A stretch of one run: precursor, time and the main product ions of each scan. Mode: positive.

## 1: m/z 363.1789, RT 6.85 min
```text
363.178 / 999
345.170 / 363
299.163 / 205
347.187 / 180
327.159 / 171
346.169 / 161
149.024 / 150
301.142 / 142
347.148 / 140
271.168 / 131
329.175 / 126
329.138 / 120
107.086 / 120
171.117 / 114
```

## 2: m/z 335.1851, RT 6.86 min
```text
335.183 / 999
317.175 / 423
319.154 / 290
271.169 / 275
299.163 / 264
289.143 / 233
145.101 / 219
119.086 / 213
243.138 / 213
171.117 / 200
93.070 / 197
213.127 / 191
199.147 / 191
317.137 / 188
```

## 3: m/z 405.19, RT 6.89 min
```text
405.186 / 999
387.178 / 191
107.086 / 178
109.065 / 166
343.190 / 165
105.070 / 164
157.101 / 155
329.174 / 151
95.049 / 150
371.185 / 149
341.174 / 140
173.096 / 132
97.065 / 129
359.187 / 76
```

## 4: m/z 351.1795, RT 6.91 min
```text
351.177 / 999
287.163 / 540
335.185 / 495
317.175 / 483
333.169 / 467
289.143 / 450
317.138 / 402
335.147 / 399
159.117 / 354
289.179 / 353
315.158 / 353
271.168 / 349
334.170 / 334
119.086 / 326
```

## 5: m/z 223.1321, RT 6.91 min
```text
223.133 / 999
165.091 / 827
165.055 / 800
93.070 / 762
205.122 / 685
159.117 / 604
107.085 / 545
121.065 / 526
176.980 / 524
163.112 / 516
199.996 / 457
177.127 / 451
155.975 / 397
119.086 / 393
```

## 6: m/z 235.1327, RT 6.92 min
```text
235.132 / 999
189.128 / 567
177.055 / 493
217.122 / 348
175.112 / 306
145.101 / 298
105.070 / 293
147.117 / 278
133.101 / 276
189.091 / 276
217.086 / 275
119.085 / 219
171.117 / 215
151.075 / 213
```

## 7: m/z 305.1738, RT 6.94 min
```text
305.173 / 999
85.029 / 365
287.164 / 350
119.085 / 253
159.117 / 240
145.101 / 234
241.159 / 233
259.169 / 226
133.101 / 224
107.085 / 223
167.070 / 219
93.070 / 218
99.044 / 216
243.138 / 201
```

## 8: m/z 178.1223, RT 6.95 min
```text
178.123 / 999
119.049 / 464
91.054 / 156
120.053 / 50
133.101 / 26
```

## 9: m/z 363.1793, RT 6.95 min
```text
363.179 / 999
345.170 / 289
299.163 / 274
347.148 / 234
327.159 / 221
317.175 / 183
149.024 / 162
329.175 / 154
90.977 / 152
347.187 / 150
285.148 / 144
187.112 / 142
301.179 / 141
133.101 / 138
```

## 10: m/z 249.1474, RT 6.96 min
```text
249.147 / 999
231.138 / 280
145.101 / 201
119.086 / 195
189.128 / 194
185.133 / 183
226.955 / 183
203.143 / 164
133.101 / 149
203.939 / 146
231.102 / 143
175.148 / 138
109.065 / 125
208.944 / 125
```

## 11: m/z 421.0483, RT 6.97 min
```text
421.049 / 999
359.184 / 268
119.086 / 263
405.191 / 259
387.180 / 222
357.169 / 211
145.101 / 205
403.175 / 203
341.174 / 202
170.118 / 199
109.065 / 195
109.101 / 191
95.086 / 181
81.070 / 171
```

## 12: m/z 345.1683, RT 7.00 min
```text
345.168 / 999
299.163 / 109
327.158 / 103
225.149 / 87
284.257 / 81
109.101 / 65
305.136 / 64
95.086 / 54
328.157 / 48
327.193 / 35
121.101 / 34
119.085 / 33
220.133 / 31
105.070 / 30
```

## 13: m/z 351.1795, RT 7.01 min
```text
101.060 / 999
351.178 / 930
317.138 / 604
333.169 / 596
317.175 / 516
289.180 / 490
287.163 / 474
335.148 / 447
271.169 / 417
145.101 / 399
305.174 / 381
315.159 / 352
335.186 / 350
109.101 / 349
```

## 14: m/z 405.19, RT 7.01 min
```text
405.186 / 999
387.179 / 201
107.085 / 163
145.101 / 163
157.101 / 162
341.175 / 158
371.186 / 155
109.065 / 155
343.191 / 148
95.085 / 145
147.080 / 138
389.201 / 119
388.220 / 116
131.085 / 92
```

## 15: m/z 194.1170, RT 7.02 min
```text
194.117 / 999
135.044 / 528
136.047 / 60
107.049 / 43
135.117 / 28
107.085 / 26
```

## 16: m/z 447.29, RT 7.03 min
```text
447.292 / 999
121.101 / 39
109.065 / 22
119.085 / 22
161.095 / 20
107.085 / 20
95.049 / 20
145.101 / 18
197.096 / 17
203.106 / 17
429.186 / 17
95.085 / 17
147.081 / 17
269.154 / 17
```

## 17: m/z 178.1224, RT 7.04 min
```text
178.123 / 999
119.049 / 472
91.054 / 151
120.052 / 49
133.101 / 29
```

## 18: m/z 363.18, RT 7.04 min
```text
363.178 / 999
299.164 / 280
345.169 / 261
317.173 / 204
327.159 / 181
347.185 / 177
301.180 / 153
347.148 / 151
329.174 / 151
90.977 / 149
157.101 / 142
257.154 / 139
171.117 / 137
121.101 / 131
```

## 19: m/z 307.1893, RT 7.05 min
```text
151.075 / 999
307.189 / 733
207.138 / 396
189.127 / 326
289.180 / 230
119.086 / 224
271.169 / 194
105.070 / 186
107.086 / 184
133.101 / 180
231.139 / 179
123.080 / 176
95.086 / 170
95.049 / 168
```

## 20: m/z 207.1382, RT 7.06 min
```text
84.960 / 999
143.997 / 415
125.986 / 185
102.970 / 183
120.981 / 70
149.060 / 59
```

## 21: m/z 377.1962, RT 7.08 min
```text
377.194 / 999
361.165 / 330
315.158 / 269
359.185 / 227
343.154 / 185
341.175 / 176
171.117 / 140
161.096 / 136
95.049 / 132
133.101 / 130
119.086 / 130
313.180 / 128
93.070 / 127
239.143 / 122
```

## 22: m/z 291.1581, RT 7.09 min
```text
291.157 / 999
273.148 / 282
245.154 / 174
171.117 / 151
231.138 / 143
173.133 / 130
227.143 / 127
187.148 / 127
119.086 / 82
175.112 / 81
185.133 / 79
173.097 / 77
145.101 / 76
159.117 / 75
```

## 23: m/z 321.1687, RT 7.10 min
```text
321.168 / 999
303.158 / 166
257.153 / 93
285.148 / 79
107.086 / 77
159.117 / 73
215.144 / 72
121.101 / 71
133.101 / 69
261.148 / 64
119.086 / 62
229.159 / 62
173.133 / 62
109.065 / 59
```

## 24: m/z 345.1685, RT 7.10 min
```text
345.168 / 999
327.160 / 166
281.154 / 151
299.164 / 127
97.065 / 96
305.137 / 93
107.086 / 59
121.101 / 57
119.086 / 53
95.085 / 49
253.123 / 49
271.169 / 49
305.173 / 48
327.122 / 48
```

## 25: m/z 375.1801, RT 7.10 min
```text
375.178 / 999
357.170 / 170
145.101 / 150
95.049 / 142
121.101 / 134
311.163 / 78
107.086 / 77
311.198 / 75
93.070 / 74
187.113 / 74
341.175 / 74
283.168 / 73
95.086 / 69
171.116 / 68
```

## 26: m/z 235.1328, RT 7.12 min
```text
235.133 / 999
177.054 / 792
189.128 / 588
217.123 / 496
217.086 / 458
175.112 / 431
147.117 / 431
171.117 / 399
119.086 / 392
133.101 / 383
105.070 / 382
93.070 / 367
179.107 / 325
161.096 / 324
```

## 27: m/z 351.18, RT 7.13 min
```text
101.060 / 999
351.177 / 713
109.101 / 591
317.174 / 479
210.925 / 467
335.186 / 420
145.101 / 385
333.169 / 346
335.148 / 343
287.163 / 338
269.153 / 333
289.179 / 326
315.158 / 316
271.169 / 307
```

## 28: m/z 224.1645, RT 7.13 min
```text
224.165 / 999
109.101 / 151
207.138 / 101
149.096 / 56
165.055 / 54
121.101 / 50
107.086 / 47
93.070 / 45
182.154 / 39
147.117 / 36
165.127 / 35
189.127 / 35
167.107 / 34
161.133 / 32
```

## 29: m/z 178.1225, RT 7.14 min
```text
178.123 / 999
119.049 / 462
91.054 / 150
120.052 / 57
133.101 / 20
```

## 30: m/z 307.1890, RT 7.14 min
```text
151.076 / 999
307.189 / 498
207.138 / 447
189.128 / 337
289.179 / 222
271.169 / 169
123.080 / 163
119.085 / 156
109.065 / 151
145.101 / 134
152.079 / 122
247.170 / 106
95.086 / 105
157.101 / 104
```

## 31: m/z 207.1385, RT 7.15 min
```text
84.960 / 999
143.997 / 373
102.970 / 191
125.986 / 179
120.981 / 71
149.060 / 61
```

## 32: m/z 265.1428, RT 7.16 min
```text
265.141 / 999
87.044 / 220
219.139 / 210
247.132 / 176
205.122 / 152
224.164 / 152
159.116 / 138
119.085 / 127
175.001 / 116
201.127 / 115
249.148 / 112
177.128 / 109
247.169 / 107
135.080 / 98
```

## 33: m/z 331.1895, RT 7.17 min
```text
331.189 / 999
313.179 / 470
285.184 / 237
107.086 / 187
291.157 / 170
133.101 / 162
119.086 / 154
314.180 / 148
171.117 / 148
83.049 / 143
161.133 / 137
157.101 / 137
285.148 / 127
271.169 / 85
```

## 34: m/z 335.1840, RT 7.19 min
```text
335.183 / 999
317.175 / 296
299.164 / 232
271.169 / 206
243.137 / 189
159.117 / 182
119.085 / 171
318.174 / 168
107.086 / 159
135.081 / 152
161.096 / 148
317.214 / 145
319.155 / 143
95.086 / 143
```

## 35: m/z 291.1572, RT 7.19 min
```text
291.157 / 999
245.153 / 239
273.149 / 187
145.102 / 185
157.101 / 159
273.186 / 144
95.086 / 144
185.132 / 132
107.086 / 127
159.117 / 125
231.138 / 117
171.117 / 113
199.148 / 69
109.065 / 67
```

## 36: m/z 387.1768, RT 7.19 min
```text
387.178 / 999
347.184 / 100
347.147 / 72
95.086 / 70
369.169 / 67
159.117 / 65
107.086 / 64
131.086 / 63
121.101 / 62
213.127 / 59
145.102 / 57
133.101 / 57
105.070 / 55
111.081 / 54
```

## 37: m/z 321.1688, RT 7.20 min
```text
321.168 / 999
303.158 / 330
107.086 / 191
257.153 / 181
275.164 / 174
109.065 / 173
159.117 / 168
145.101 / 157
119.086 / 147
81.070 / 147
305.138 / 145
305.174 / 143
121.101 / 139
243.138 / 135
```

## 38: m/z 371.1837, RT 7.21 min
```text
371.184 / 999
331.151 / 183
95.086 / 176
331.189 / 160
107.086 / 158
109.101 / 158
291.158 / 149
123.081 / 148
121.101 / 144
171.117 / 90
319.153 / 88
149.096 / 85
353.172 / 80
143.085 / 80
```

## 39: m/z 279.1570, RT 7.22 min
```text
279.158 / 999
261.148 / 371
233.154 / 260
159.117 / 220
145.102 / 206
215.144 / 202
107.086 / 198
133.101 / 196
119.085 / 189
149.024 / 185
219.139 / 168
135.080 / 164
173.133 / 161
109.101 / 160
```

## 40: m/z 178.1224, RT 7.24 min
```text
178.123 / 999
119.049 / 465
91.054 / 154
120.052 / 52
133.101 / 19
```

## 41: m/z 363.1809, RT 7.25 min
```text
363.178 / 999
299.165 / 199
90.977 / 197
345.169 / 185
329.174 / 169
347.186 / 168
119.085 / 161
301.179 / 161
171.117 / 158
271.169 / 147
123.081 / 144
346.171 / 140
175.112 / 137
149.023 / 134
```

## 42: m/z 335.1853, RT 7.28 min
```text
335.183 / 999
317.175 / 354
319.154 / 182
271.170 / 173
171.116 / 148
119.086 / 147
157.101 / 147
95.086 / 140
289.179 / 132
159.118 / 131
81.070 / 130
161.097 / 129
121.101 / 121
149.096 / 121
```

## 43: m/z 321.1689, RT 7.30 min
```text
321.167 / 999
303.158 / 347
275.164 / 246
159.117 / 207
121.101 / 185
93.070 / 168
81.070 / 168
257.153 / 168
119.086 / 147
285.148 / 147
109.065 / 146
107.085 / 143
157.101 / 139
305.175 / 138
```

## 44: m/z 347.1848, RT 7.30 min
```text
347.184 / 999
329.175 / 284
283.169 / 148
107.086 / 116
311.164 / 112
159.116 / 103
145.101 / 102
121.101 / 95
133.101 / 95
330.176 / 94
241.122 / 85
197.134 / 57
135.081 / 53
329.208 / 53
```

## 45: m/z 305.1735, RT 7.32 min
```text
305.173 / 999
287.163 / 324
259.169 / 175
107.086 / 158
145.101 / 157
119.085 / 152
185.133 / 150
159.117 / 146
245.154 / 143
95.086 / 142
227.143 / 134
219.175 / 132
269.155 / 122
171.117 / 88
```

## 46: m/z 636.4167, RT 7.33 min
```text
636.411 / 999
618.397 / 475
619.404 / 333
600.385 / 118
140.068 / 99
112.112 / 96
524.091 / 74
257.117 / 73
557.107 / 62
434.206 / 61
546.121 / 60
100.969 / 55
152.115 / 55
```

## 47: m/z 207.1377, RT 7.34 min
```text
84.960 / 999
143.997 / 407
125.986 / 189
102.970 / 181
120.981 / 64
149.060 / 55
162.007 / 42
```

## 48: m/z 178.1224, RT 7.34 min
```text
178.123 / 999
119.049 / 502
91.054 / 138
120.052 / 53
133.101 / 25
```

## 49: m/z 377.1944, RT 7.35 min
```text
377.194 / 999
361.164 / 383
315.158 / 278
343.155 / 231
313.180 / 202
119.086 / 190
297.147 / 171
157.101 / 170
161.096 / 115
269.152 / 108
295.168 / 108
359.186 / 107
133.101 / 105
105.070 / 102
```

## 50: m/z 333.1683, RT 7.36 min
```text
333.168 / 999
315.158 / 296
269.154 / 247
287.163 / 195
133.101 / 178
315.195 / 154
81.070 / 152
213.128 / 143
171.117 / 141
159.117 / 135
119.086 / 131
95.086 / 130
147.080 / 129
131.086 / 127
```

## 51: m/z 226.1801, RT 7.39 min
```text
226.180 / 999
180.175 / 688
163.148 / 332
81.070 / 253
83.086 / 235
95.086 / 219
107.086 / 175
121.101 / 169
97.101 / 166
90.977 / 143
181.178 / 121
208.170 / 115
93.070 / 112
181.159 / 112
```

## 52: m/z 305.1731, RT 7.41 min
```text
305.173 / 999
287.164 / 421
259.169 / 248
241.159 / 215
145.101 / 203
107.085 / 190
185.133 / 181
245.154 / 180
287.129 / 177
93.070 / 177
288.164 / 174
171.116 / 166
157.102 / 166
201.127 / 162
```

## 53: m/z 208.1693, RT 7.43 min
```text
84.960 / 999
143.997 / 384
102.970 / 197
125.986 / 181
120.981 / 66
149.060 / 55
```

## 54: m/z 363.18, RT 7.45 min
```text
363.178 / 999
345.169 / 323
347.187 / 253
317.175 / 243
90.977 / 242
327.158 / 217
119.086 / 215
171.117 / 211
299.163 / 198
300.147 / 195
329.175 / 184
133.101 / 173
149.024 / 171
217.122 / 162
```

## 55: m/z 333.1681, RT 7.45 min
```text
333.167 / 999
287.164 / 303
315.158 / 277
95.086 / 229
269.153 / 210
119.086 / 202
145.102 / 197
157.102 / 175
159.117 / 175
161.096 / 167
241.159 / 153
173.132 / 140
107.086 / 100
133.101 / 99
```

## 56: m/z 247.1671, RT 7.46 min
```text
124.087 / 999
125.091 / 85
247.167 / 65
```

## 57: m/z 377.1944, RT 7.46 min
```text
377.194 / 999
361.165 / 217
315.158 / 208
359.186 / 184
343.154 / 175
119.086 / 158
313.180 / 143
171.117 / 140
269.156 / 131
360.185 / 125
175.112 / 88
107.086 / 88
95.085 / 85
149.096 / 84
```

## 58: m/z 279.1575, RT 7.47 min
```text
279.156 / 999
261.149 / 269
149.023 / 239
133.101 / 195
107.086 / 190
233.153 / 182
219.138 / 177
201.128 / 155
215.144 / 152
173.133 / 151
243.138 / 140
80.948 / 138
159.116 / 125
145.101 / 105
```

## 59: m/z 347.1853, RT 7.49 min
```text
347.184 / 999
329.174 / 175
283.169 / 171
301.179 / 150
107.086 / 135
159.117 / 116
171.117 / 113
95.085 / 107
173.118 / 103
109.065 / 100
173.132 / 86
217.122 / 59
330.209 / 58
133.101 / 52
```

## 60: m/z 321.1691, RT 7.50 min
```text
321.168 / 999
303.159 / 378
275.165 / 252
287.165 / 232
305.174 / 230
257.154 / 198
121.101 / 195
157.101 / 171
109.101 / 159
285.148 / 152
147.117 / 145
81.070 / 142
285.184 / 140
303.193 / 134
```

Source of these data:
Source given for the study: environmental samples
MS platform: Q Exactive
Preparation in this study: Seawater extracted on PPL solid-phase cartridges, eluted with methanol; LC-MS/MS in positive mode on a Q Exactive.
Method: positive mode
Material: seawater dissolved organic matter
Extract: PPL solid-phase extraction
Data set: Marine DOM Hawaii K-Bay Survey
